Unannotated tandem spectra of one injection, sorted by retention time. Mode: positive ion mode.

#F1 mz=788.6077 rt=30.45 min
[788.6043 999]  [771.5818 145]  [412.3490 108]  [247.0447 97]  [401.1993 96]  [424.8011 89]  [316.1165 86]  [775.5246 78]  [309.2820 71]  [773.6010 71]  [463.3504 67]  [327.7538 65]  [287.2308 62]  [361.2136 62]  [535.5873 62]  [277.1914 60]  [279.2519 60]  [318.1114 58]  [358.6703 58]  [462.1186 58]  [533.3527 58]  [323.1946 57]  [481.3010 57]  [121.0956 56]  [289.2513 56]  [419.1439 56]  [366.2995 54]  [425.4600 54]  [754.5440 54]  [349.2495 53]  [577.4282 53]  [601.4343 53]  [339.2502 51]  [409.2414 51]  [485.2906 51]  [647.3842 51]

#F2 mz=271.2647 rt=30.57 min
[180.0055 999]  [106.0771 951]  [105.0620 690]

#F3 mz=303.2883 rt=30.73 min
[107.0705 999]  [259.1557 286]  [301.1362 280]  [101.0812 269]  [89.0555 199]  [100.1211 187]  [92.0585 134]  [91.0423 93]

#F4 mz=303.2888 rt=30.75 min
[107.0711 999]  [91.0454 385]  [301.2625 171]  [267.2426 166]  [283.1992 57]  [151.1615 38]

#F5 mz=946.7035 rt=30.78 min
[133.0830 999]  [475.2980 733]  [931.6608 486]  [600.0421 477]  [613.4240 467]  [115.0752 449]  [453.3090 422]  [588.3077 412]  [662.4943 412]  [559.2524 385]  [647.4648 376]  [318.1585 358]  [473.3463 358]  [302.0996 348]  [529.3354 339]  [579.3815 339]  [684.4589 339]  [474.3328 330]  [291.2019 321]  [378.0722 321]  [423.3091 312]  [610.0049 312]  [459.3332 284]  [345.2930 275]  [813.7514 275]  [933.6819 275]  [409.2908 266]  [425.3837 266]  [427.3155 266]  [890.6548 266]  [369.2861 257]  [397.2828 257]  [489.4156 247]  [582.2748 247]  [702.7300 247]  [375.2050 238]

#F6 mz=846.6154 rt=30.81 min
[283.2590 999]  [284.2634 893]  [309.1939 381]  [846.6096 354]  [314.7357 200]  [133.0818 170]  [299.2465 154]  [403.7869 154]  [831.5792 147]  [830.5760 142]  [409.3243 138]  [307.2987 135]  [165.0320 133]  [283.0767 133]  [307.7297 126]  [328.7381 126]  [379.7632 122]  [522.8256 122]  [336.7567 117]  [259.2381 115]  [318.1823 115]  [459.3381 115]  [461.3047 115]  [311.2820 113]  [455.1510 110]  [382.2826 108]  [394.7964 108]  [421.2438 108]  [523.3746 108]  [651.4666 106]  [829.5653 106]  [365.7652 103]  [373.2451 103]  [425.3238 103]  [802.9138 103]  [96.0878 101]

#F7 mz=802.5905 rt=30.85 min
[283.2619 999]  [284.2636 446]  [802.5863 444]  [786.5620 147]  [785.5586 110]  [316.1150 44]  [787.5864 44]  [328.2777 32]  [285.2699 29]  [133.0830 23]  [311.2726 21]  [416.4214 20]  [292.7183 18]  [786.8590 18]  [411.7701 17]  [130.1595 16]  [418.1377 16]  [496.2889 16]  [439.3289 15]  [117.1109 15]  [431.2007 15]  [284.8803 14]  [322.7250 14]  [624.4515 14]  [601.2264 13]  [667.2704 13]  [281.2406 13]  [451.3004 13]  [419.1650 12]  [750.9784 12]  [769.4260 12]  [323.2484 12]  [326.9889 12]  [671.3859 12]  [724.4930 12]  [296.1913 12]

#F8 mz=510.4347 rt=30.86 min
[508.5785 999]  [301.2750 79]  [493.3997 29]  [270.3112 20]  [309.2758 18]  [298.3379 14]  [327.1992 13]  [302.2737 13]  [359.3124 12]  [285.3341 10]  [508.3610 10]

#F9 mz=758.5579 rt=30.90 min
[283.2626 999]  [758.5591 731]  [284.2629 217]  [741.5279 208]  [311.2927 181]  [742.5421 80]  [739.5129 38]  [415.3452 32]  [312.2863 31]  [397.2637 30]  [756.5207 29]  [743.5224 29]  [285.2632 29]  [97.0942 26]  [740.5346 24]  [133.0777 20]  [626.4332 20]  [100.0673 19]  [439.3211 19]  [722.4941 17]  [109.0931 16]  [117.0863 16]  [479.3712 16]  [111.0471 16]  [115.0795 16]  [255.2308 15]  [291.7318 15]  [743.1595 14]  [362.1752 14]  [378.3356 14]  [271.7098 14]  [318.2126 14]  [309.1953 13]  [360.7447 13]  [371.3108 13]  [123.1166 13]

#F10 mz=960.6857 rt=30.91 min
[309.2760 999]  [310.2791 774]  [960.6805 194]  [423.3009 186]  [582.2916 155]  [289.0847 142]  [698.3751 142]  [452.1596 135]  [435.3587 132]  [274.2591 127]  [386.7989 127]  [137.0601 124]  [356.2248 124]  [465.3036 124]  [922.5342 122]  [117.0889 116]  [317.1266 116]  [750.4951 116]  [311.2983 114]  [417.1767 114]  [617.4724 114]  [393.2397 111]  [316.1283 109]  [371.1713 109]  [410.3558 109]  [478.3676 104]  [515.2986 104]  [536.2731 104]  [291.2577 101]  [353.2945 101]  [394.3068 101]  [762.5644 101]  [335.1347 98]  [543.3398 98]  [707.4893 98]  [844.5134 98]

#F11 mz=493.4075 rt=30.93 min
[130.0405 999]  [301.2736 328]  [418.2478 235]  [474.3163 223]  [117.0940 162]  [362.1934 100]  [419.2366 98]  [475.3302 98]  [491.3562 82]  [459.3536 78]  [250.0617 69]  [407.3291 68]  [111.1117 67]  [279.1877 66]  [283.1710 59]  [311.2166 59]  [479.4080 57]  [460.3484 56]  [283.2661 53]  [257.2502 51]  [476.3375 44]  [409.3350 41]  [129.0893 36]  [133.0805 35]  [357.1303 34]  [420.2581 33]  [306.1185 33]  [307.1194 33]  [265.1907 32]  [99.1101 31]  [245.2202 29]  [101.0202 29]  [256.2271 28]  [270.3139 28]  [330.1560 28]  [96.0826 26]

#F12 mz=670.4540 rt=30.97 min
[461.3209 999]  [311.2943 858]  [617.4183 532]  [635.4047 463]  [462.3313 264]  [618.4099 215]  [312.3028 183]  [459.2738 174]  [636.4169 169]  [307.2697 160]  [599.3835 154]  [651.4566 151]  [107.0815 149]  [479.3242 129]  [655.5178 122]  [617.5571 118]  [653.3967 118]  [283.2705 115]  [443.3143 110]  [454.3322 110]  [619.4039 110]  [461.5258 102]  [100.0692 101]  [668.4008 99]  [637.4207 95]  [635.5881 88]  [644.8967 83]  [424.3059 78]  [652.5081 78]  [567.3354 73]  [653.2701 73]  [597.1942 69]  [365.2919 67]  [262.1965 66]  [394.2913 66]  [552.5207 66]

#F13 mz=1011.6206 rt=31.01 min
[582.2908 999]  [583.2943 522]  [1011.6124 280]  [120.0759 251]  [318.1399 126]  [389.2169 119]  [564.2714 114]  [584.2968 106]  [336.1678 98]  [546.2948 61]  [447.2096 52]  [417.2110 52]  [618.4185 51]  [418.2132 48]  [300.1235 46]  [554.2849 43]  [319.1362 42]  [520.2594 40]  [399.2016 38]  [448.2068 38]  [430.3251 36]  [499.3503 36]  [402.3590 36]  [335.1676 35]  [354.1921 34]  [518.2637 33]  [382.1972 32]  [355.1794 32]  [330.1993 31]  [483.1916 31]  [555.2979 31]  [536.2762 30]  [994.6014 30]  [437.2251 29]  [432.2626 27]  [500.3642 27]

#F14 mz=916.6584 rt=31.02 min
[309.2676 999]  [310.2772 637]  [409.3250 533]  [377.1863 422]  [358.1198 370]  [117.0889 355]  [288.0882 348]  [628.5111 333]  [661.5750 318]  [133.0749 303]  [418.1274 289]  [689.4313 266]  [616.3596 259]  [901.5499 259]  [312.3011 237]  [700.4733 237]  [854.5804 237]  [308.2641 229]  [672.4375 222]  [801.7015 192]  [825.6046 192]  [435.1188 185]  [419.1804 170]  [485.8835 163]  [489.2860 148]  [871.7679 148]  [475.3036 141]  [307.7400 133]  [433.7385 126]  [866.6775 126]  [902.7530 126]  [731.1291 118]  [904.4774 118]  [603.4483 111]  [415.4217 104]  [317.3835 81]

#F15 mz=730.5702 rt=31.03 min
[730.5676 999]  [311.2917 171]  [728.5764 86]  [307.2542 42]  [284.7199 30]  [283.2557 30]  [277.7113 29]  [309.1953 28]  [363.2712 25]  [117.0908 25]  [343.7519 24]  [306.7382 23]  [312.3065 22]  [427.2751 22]  [298.7247 21]  [295.7651 20]  [369.2549 20]  [444.3824 20]  [715.5237 20]  [321.7510 19]  [308.2542 19]  [130.0428 18]  [695.4974 18]  [389.2636 18]  [443.3673 18]  [129.0952 17]  [131.0656 17]  [342.2031 17]  [467.1932 17]  [308.7141 16]  [335.7507 16]  [264.8340 16]  [318.2182 16]  [91.0436 15]  [286.0420 15]  [384.7840 15]

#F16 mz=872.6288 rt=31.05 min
[310.2930 999]  [309.2837 737]  [431.2706 508]  [307.2553 500]  [234.8244 434]  [313.7261 410]  [162.9470 401]  [286.6914 393]  [858.4853 385]  [696.6158 344]  [399.1547 336]  [622.4629 336]  [282.1006 328]  [471.2995 328]  [770.4751 328]  [277.7174 319]  [475.3920 311]  [641.1855 311]  [285.2275 303]  [664.8789 303]  [383.3189 287]  [556.3897 287]  [410.3102 270]  [284.3456 262]  [429.3023 262]  [483.3334 262]  [449.3125 246]  [639.2444 246]  [311.2776 237]  [418.1630 229]  [135.1122 221]  [308.1115 221]  [354.3032 221]  [274.7575 213]  [275.1495 213]  [575.1977 213]

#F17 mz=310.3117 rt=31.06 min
[292.2613 999]  [306.0940 746]  [101.0604 701]  [157.0891 671]  [96.0809 626]  [266.2339 522]  [269.9813 492]  [308.2197 448]  [177.0377 224]  [271.2788 224]  [292.7632 209]  [140.0656 149]  [295.3458 149]

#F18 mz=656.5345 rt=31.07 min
[656.5287 999]  [273.2328 310]  [459.2862 230]  [639.5015 207]  [331.2832 169]  [637.5110 168]  [654.6038 166]  [270.0340 162]  [133.0804 148]  [640.4890 133]  [460.2928 111]  [121.0947 108]  [311.2063 108]  [117.0829 103]  [130.0338 102]  [458.3002 94]  [653.4355 94]  [409.3363 91]  [622.4887 88]  [654.3881 87]  [638.5323 84]  [274.2581 78]  [291.2754 78]  [654.7841 78]  [310.3029 76]  [258.1649 75]  [229.2556 70]  [441.2910 70]  [283.1830 67]  [139.1144 65]  [415.2447 65]  [389.3234 64]  [507.4049 64]  [131.0803 62]  [347.2591 62]  [108.0867 61]

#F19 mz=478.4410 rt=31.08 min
[425.3317 999]  [403.1988 851]  [109.1139 834]  [461.3312 816]  [476.3298 738]  [313.2780 625]  [446.3091 617]  [105.0655 564]  [460.2712 547]  [475.2987 538]  [409.3674 512]  [130.1536 504]  [404.2290 495]  [440.3228 478]  [459.2733 469]  [311.2829 443]  [432.3143 443]  [445.3821 434]  [337.1230 417]  [121.0932 399]  [107.0821 382]  [263.1796 382]  [433.3600 382]  [291.0666 373]  [421.3444 373]  [117.0859 365]  [431.3440 347]  [365.2480 339]  [385.3120 339]  [462.3608 339]  [119.0261 330]  [119.1002 330]  [155.1857 330]  [302.8602 330]  [371.3558 330]  [413.3487 330]

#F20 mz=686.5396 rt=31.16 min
[686.5394 999]  [357.1460 89]  [684.5622 55]  [669.5051 48]  [301.2712 38]  [667.5206 38]  [441.3067 23]  [335.1689 22]  [579.4268 19]  [373.1250 17]  [539.4178 16]  [503.3137 15]  [117.1048 14]  [109.0968 13]  [666.5439 13]  [683.4323 13]  [650.5281 12]  [284.2013 12]  [524.4462 12]  [358.1564 12]  [371.2037 11]  [101.0601 11]  [133.0791 11]  [118.0835 11]  [413.2923 11]  [459.2829 11]  [145.0907 11]  [322.7356 11]  [283.2048 10]  [290.1739 10]  [668.4926 10]  [440.3675 9]  [649.4999 9]  [670.5071 9]  [111.0395 9]  [209.9887 9]

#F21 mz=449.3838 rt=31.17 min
[435.3699 999]  [403.3361 819]  [301.2684 709]  [117.0880 609]  [267.1785 571]  [363.2994 474]  [257.2400 470]  [447.3568 407]  [97.0963 403]  [283.2593 386]  [414.3363 378]  [153.0812 319]  [333.2746 315]  [103.0671 298]  [395.3240 290]  [295.2139 277]  [345.3042 277]  [287.2458 273]  [111.1106 269]  [277.2325 264]  [102.1186 252]  [399.4051 252]  [407.2638 252]  [347.0992 235]  [429.9870 227]  [137.1409 222]  [173.1405 222]  [331.3367 222]  [133.0902 214]  [406.4210 214]  [243.2351 201]  [108.0599 197]  [135.0776 197]  [316.1235 197]  [302.2646 193]  [349.2281 193]

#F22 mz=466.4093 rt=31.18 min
[315.2939 999]  [449.3803 922]  [413.3543 393]  [431.3518 370]  [105.0647 276]  [257.2500 260]  [316.2860 260]  [133.0872 243]  [464.3549 230]  [450.3991 223]  [451.4220 210]  [373.3260 200]  [275.2794 193]  [433.2978 193]  [117.0805 190]  [131.1010 173]  [256.1389 173]  [91.0460 166]  [271.2356 166]  [411.3662 166]  [449.1290 166]  [107.0502 163]  [371.3521 163]  [417.0846 163]  [353.2094 160]  [442.3221 160]  [424.3695 150]  [265.2396 146]  [109.1114 143]  [291.1939 143]  [297.2056 143]  [313.2731 143]  [95.0687 140]  [270.2594 140]  [98.1029 137]  [295.2242 137]

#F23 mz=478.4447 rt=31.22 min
[313.3074 999]  [97.0940 528]  [461.4125 523]  [459.2811 493]  [271.2206 406]  [371.3516 375]  [445.3445 371]  [125.1291 362]  [476.3493 362]  [425.3586 275]  [155.1700 244]  [315.2817 244]  [377.3290 231]  [292.1869 227]  [281.2555 222]  [407.3554 222]  [309.1531 218]  [117.0854 214]  [286.0059 214]  [304.2243 214]  [121.0622 205]  [284.1995 205]  [427.3534 205]  [273.2122 201]  [325.3130 201]  [463.4608 201]  [321.2740 196]  [421.2000 192]  [255.2798 188]  [405.3665 183]  [417.3159 183]  [311.1721 179]  [341.2729 179]  [443.3347 179]  [283.1580 175]  [385.2274 175]

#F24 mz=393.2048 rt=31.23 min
[116.0503 999]  [255.2245 646]  [379.3009 216]  [172.1154 198]  [275.2638 186]  [351.2823 163]  [107.0849 155]  [391.3600 123]  [100.0679 105]  [377.3883 101]  [115.1046 99]  [276.2506 99]  [374.3561 97]  [363.3196 95]  [133.0819 91]  [366.3076 91]  [348.2241 87]  [159.1268 83]  [356.4144 83]  [377.2630 81]  [344.2549 77]  [359.3458 75]  [373.2742 75]  [373.4304 75]  [336.2770 73]  [355.1583 73]  [320.1505 71]  [350.2762 71]  [350.4147 71]  [292.1606 69]  [103.0799 67]  [109.0917 67]  [165.1504 67]  [338.3107 67]  [307.1660 65]  [296.3247 59]

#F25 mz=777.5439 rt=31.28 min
[355.2105 999]  [133.0900 941]  [309.1899 884]  [351.2741 884]  [91.0539 804]  [121.1120 781]  [130.1543 643]  [270.7022 643]  [398.2957 632]  [372.2661 620]  [468.3530 620]  [377.7734 609]  [386.3660 609]  [460.8939 597]  [769.5363 597]  [769.7648 597]  [461.2966 586]  [770.5187 586]  [407.8390 574]  [323.2386 563]  [357.3294 563]  [364.2875 563]  [337.2637 551]  [374.1073 551]  [415.2596 551]  [577.3892 551]  [708.2274 540]  [265.1670 517]  [326.3224 517]  [396.2979 517]  [759.4882 517]  [291.2110 494]  [305.1219 494]  [403.2366 494]  [435.0915 494]  [607.4506 494]

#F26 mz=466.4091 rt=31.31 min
[315.2903 999]  [449.3731 320]  [316.2902 179]  [131.1032 127]  [283.1677 111]  [450.3841 101]  [147.1049 85]  [105.0691 84]  [451.3677 63]  [437.3729 41]  [115.0761 39]  [97.0895 38]  [111.1344 37]  [447.3404 36]  [411.3558 36]  [385.3102 35]  [89.0635 34]  [391.3252 34]  [415.3438 34]  [109.1005 34]  [288.0141 33]  [393.3272 33]  [257.2304 32]  [258.1528 32]  [364.2298 32]  [125.1220 32]  [262.2790 32]  [438.3011 32]  [275.2596 31]  [415.0767 31]  [285.3121 30]  [123.0730 29]  [333.2854 29]  [429.3689 29]  [323.2354 28]  [343.2611 28]

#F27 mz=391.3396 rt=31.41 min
[283.2645 999]  [284.2685 559]  [116.0488 288]  [255.2222 217]  [130.0394 160]  [134.0916 149]  [292.2598 144]  [347.2352 136]  [357.3092 136]  [377.3380 136]  [105.0839 133]  [133.0894 130]  [297.2081 130]  [389.1311 119]  [125.1277 114]  [313.2297 111]  [315.2802 111]  [389.2642 111]  [93.0565 109]  [375.1497 109]  [111.0380 106]  [373.2812 106]  [262.1486 98]  [361.2789 98]  [101.0593 95]  [300.2934 95]  [375.3984 95]  [372.2744 92]  [374.2299 92]  [297.3253 84]  [295.2909 81]  [290.1886 76]  [272.1455 68]  [281.8159 65]  [388.1761 65]  [97.9498 54]

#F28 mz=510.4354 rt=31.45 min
[508.5780 999]  [493.4066 806]  [285.2780 504]  [435.3701 431]  [329.3073 415]  [330.3134 316]  [494.4145 287]  [103.0748 223]  [279.1884 145]  [297.1851 132]  [133.0826 128]  [283.1812 122]  [475.3750 112]  [97.0981 109]  [508.3294 103]  [327.1987 91]  [286.2851 81]  [495.3932 77]  [131.1154 64]  [147.0955 54]  [112.0799 52]  [436.3595 52]  [437.3915 50]  [335.3143 49]  [347.3238 46]  [420.2891 46]  [430.2726 46]  [465.4650 46]  [472.1980 46]  [99.1097 43]  [287.2676 43]  [349.2657 43]  [91.0551 42]  [113.1310 42]  [399.3479 41]  [405.2000 40]

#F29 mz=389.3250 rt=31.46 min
[283.2653 999]  [284.2675 332]  [108.0368 280]  [355.2803 232]  [272.2977 211]  [369.3225 190]  [285.2679 169]  [375.0503 90]  [371.2922 86]  [353.2445 85]  [101.0541 81]  [112.0875 78]  [107.0688 76]  [286.0248 71]  [374.2274 69]  [372.3133 66]  [373.3676 66]  [129.0387 60]  [183.1451 55]  [269.1741 54]  [334.1425 52]  [351.2803 52]  [275.1136 50]  [317.2195 48]  [270.2154 45]  [387.3405 43]  [91.0488 41]  [111.0378 41]  [122.0938 40]  [368.3061 40]  [246.2520 38]  [360.0702 36]  [317.3680 35]  [370.3878 35]  [311.9464 31]

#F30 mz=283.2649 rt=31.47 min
[220.9495 999]  [142.0824 946]  [281.1966 920]  [254.1344 841]  [81.9162 394]  [91.0392 263]  [107.0162 237]

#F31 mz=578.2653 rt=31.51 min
[578.2637 999]  [531.2592 147]  [478.1378 134]  [411.2383 51]  [532.2629 50]  [533.2654 49]  [299.2933 48]  [311.1148 47]  [432.1396 36]  [120.0772 34]  [417.1339 34]  [546.2481 34]  [419.1602 28]  [444.3809 28]  [461.1652 27]  [447.1787 27]  [464.1416 25]  [399.3167 25]  [576.4494 25]  [544.2654 23]  [374.1002 23]  [433.1678 23]  [446.1265 22]  [475.1982 22]  [547.2308 22]  [448.1643 22]  [412.2603 21]  [517.2344 20]  [487.2686 19]  [445.3819 18]  [476.1992 18]  [405.1324 18]  [312.1333 17]  [316.2313 17]  [420.1396 17]  [436.0851 17]

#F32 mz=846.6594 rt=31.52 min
[133.0805 999]  [335.7570 737]  [502.3176 652]  [348.2797 643]  [346.1695 626]  [423.2980 592]  [618.4070 592]  [130.0438 584]  [425.3020 525]  [307.2420 516]  [424.3242 508]  [115.1064 483]  [831.6237 474]  [107.1090 466]  [314.2450 466]  [464.3566 466]  [438.8041 449]  [658.4882 440]  [351.2681 432]  [829.6326 423]  [347.2107 415]  [483.3460 415]  [298.2130 398]  [477.3401 398]  [830.3894 398]  [289.6920 389]  [291.7200 389]  [411.3188 389]  [656.4839 389]  [345.1463 381]  [433.3240 381]  [102.1216 373]  [303.2145 373]  [366.2922 373]  [606.6333 373]  [502.1595 364]

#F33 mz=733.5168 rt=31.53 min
[731.5804 999]  [730.5696 943]  [733.5270 614]  [713.5428 276]  [313.7497 248]  [313.3121 210]  [715.5509 173]  [134.0836 167]  [254.1499 156]  [480.5465 154]  [283.2457 145]  [389.2744 141]  [130.0351 139]  [365.3610 139]  [730.7935 137]  [111.1326 133]  [327.7600 133]  [384.3214 133]  [716.5292 133]  [725.5012 133]  [397.0625 131]  [314.2346 128]  [393.7980 128]  [327.2564 126]  [97.0939 124]  [415.7455 124]  [591.9010 122]  [663.5393 122]  [692.4474 122]  [265.1740 120]  [428.1712 120]  [547.3340 120]  [121.0676 118]  [474.8348 116]  [508.5881 116]  [479.3082 113]

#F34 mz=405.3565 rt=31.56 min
[283.2610 999]  [299.2496 160]  [284.2685 148]  [388.3492 65]  [93.0603 58]  [335.2560 55]  [281.2425 54]  [301.2730 52]  [391.4307 51]  [97.0674 50]  [270.0222 49]  [293.2479 48]  [386.1005 45]  [390.3497 44]  [257.1259 42]  [271.2620 42]  [402.1392 42]  [120.0770 40]  [282.2393 40]  [333.2440 40]  [362.2330 39]  [280.2237 38]  [324.3238 38]  [369.2147 38]  [111.1093 35]  [107.1120 34]  [369.1380 34]  [379.3394 34]  [325.2772 33]  [233.7778 32]  [297.2337 32]  [121.0677 30]  [288.1766 30]  [318.1548 30]  [329.2875 30]  [336.3592 29]

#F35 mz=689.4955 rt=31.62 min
[635.4150 999]  [687.5376 479]  [461.3200 470]  [313.3064 447]  [689.4963 338]  [686.5357 318]  [636.4182 299]  [617.4167 280]  [421.2957 255]  [107.0796 241]  [357.1390 205]  [357.3381 203]  [117.0867 201]  [265.1664 201]  [341.7784 201]  [462.3240 199]  [459.2727 189]  [637.4081 175]  [133.0854 173]  [618.4064 167]  [283.2559 166]  [309.1953 157]  [671.5087 156]  [397.2457 150]  [653.4056 149]  [569.3448 148]  [314.3096 135]  [670.5127 134]  [681.4824 133]  [353.2175 132]  [681.9778 127]  [458.3043 119]  [385.8038 118]  [363.7810 114]  [295.7025 112]  [364.2775 111]

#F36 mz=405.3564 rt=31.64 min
[403.3058 999]  [329.2935 712]  [103.0777 684]  [283.2509 629]  [133.0841 611]  [299.2610 518]  [263.2398 500]  [105.0665 481]  [333.2327 462]  [112.0702 416]  [295.2485 407]  [375.2440 407]  [165.1230 398]  [347.2732 398]  [111.1131 389]  [101.0598 379]  [275.1670 379]  [284.2725 379]  [97.0945 361]  [263.1360 333]  [112.0080 324]  [259.0533 324]  [155.1816 305]  [363.2674 287]  [185.8412 278]  [255.1990 278]  [259.9532 250]  [365.8765 240]  [387.3677 240]  [314.3055 204]  [325.2548 204]  [299.0018 176]  [403.1612 176]  [92.0607 157]  [339.3039 157]  [351.2813 148]

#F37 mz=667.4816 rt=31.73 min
[311.2885 999]  [117.0909 601]  [313.3050 567]  [309.1877 528]  [667.4781 494]  [133.0845 488]  [341.7667 481]  [659.9639 398]  [283.2597 381]  [358.3313 355]  [353.2134 331]  [658.9603 321]  [322.2348 314]  [546.8337 300]  [284.7196 287]  [265.1546 274]  [357.3222 259]  [377.2220 246]  [276.2011 244]  [314.3003 244]  [636.3832 229]  [441.2653 225]  [312.2827 210]  [335.7568 203]  [665.4169 203]  [388.2360 199]  [111.1126 195]  [591.3322 195]  [279.1904 186]  [371.2318 184]  [507.4222 184]  [370.2282 169]  [109.1036 167]  [538.3334 167]  [423.3136 165]  [322.7397 163]

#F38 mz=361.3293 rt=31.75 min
[315.2875 999]  [347.3187 618]  [131.1052 297]  [97.0954 248]  [107.0735 131]  [89.0545 113]  [147.1069 94]  [91.0448 83]  [103.0716 79]  [111.1265 74]  [273.2418 62]  [117.0941 57]  [85.0965 54]  [98.0983 54]  [348.2965 52]  [264.1591 51]  [113.1372 49]  [285.2228 48]  [161.1142 47]  [287.2525 46]  [283.2176 45]  [169.1945 44]  [303.2337 42]  [306.2171 42]  [101.0857 40]  [132.1048 38]  [325.2035 38]  [275.2500 37]  [261.2328 35]  [315.7928 34]  [99.1318 33]  [110.0916 33]  [127.1456 33]  [257.2435 33]  [321.2713 28]  [307.2816 27]

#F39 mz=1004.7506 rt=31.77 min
[1004.7429 999]  [596.3085 153]  [115.0749 64]  [597.3122 53]  [331.2527 45]  [318.1339 40]  [578.3000 31]  [988.7004 25]  [987.6295 25]  [465.2100 24]  [560.2862 24]  [192.8928 23]  [463.3582 22]  [610.4176 22]  [130.0363 18]  [169.1252 18]  [384.3291 18]  [97.0636 18]  [103.0578 17]  [524.3630 17]  [157.1216 17]  [101.0919 16]  [521.1769 16]  [994.1520 16]  [443.2954 16]  [582.2993 16]  [990.6356 16]  [117.0915 15]  [403.2603 15]  [525.4600 15]  [136.0557 15]  [483.2328 15]  [862.8752 15]  [989.6212 15]  [678.4919 15]  [682.4557 15]

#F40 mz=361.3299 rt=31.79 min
[347.3093 999]  [315.2932 652]  [131.1003 493]  [111.1120 217]  [107.0813 201]  [108.0454 185]  [129.1202 185]  [343.2022 175]  [257.2625 172]  [105.0711 169]  [325.2771 152]  [95.0601 149]  [149.0305 149]  [326.2802 140]  [170.1001 133]  [306.2840 133]  [327.2084 130]  [359.1138 130]  [68.0883 126]  [278.2606 126]  [89.0502 123]  [117.0869 123]  [275.2635 120]  [97.0877 117]  [285.2774 114]  [116.0395 104]  [287.0923 94]  [344.2861 88]  [275.9348 68]  [341.3333 62]  [347.9307 58]  [286.9339 45]  [346.2073 45]  [315.9435 42]  [347.7575 42]  [111.0356 32]

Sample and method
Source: Bacteria (unidentified marine isolate)
MS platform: micrOTOF-Q II
Study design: Marine bacteria isolates were grown in A1 liquid medium and extracted with ethyl acetate for molecular networking. Isolates are annotated with insecticidal and cytotoxic activity and origin.
Sample: material: bacterial culture extract; insecticidal activity class: C; extract: ethyl acetate; method: C18 reverse phase, ESI positive, micrOTOF-Q II; medium: A1 liquid medium
Title: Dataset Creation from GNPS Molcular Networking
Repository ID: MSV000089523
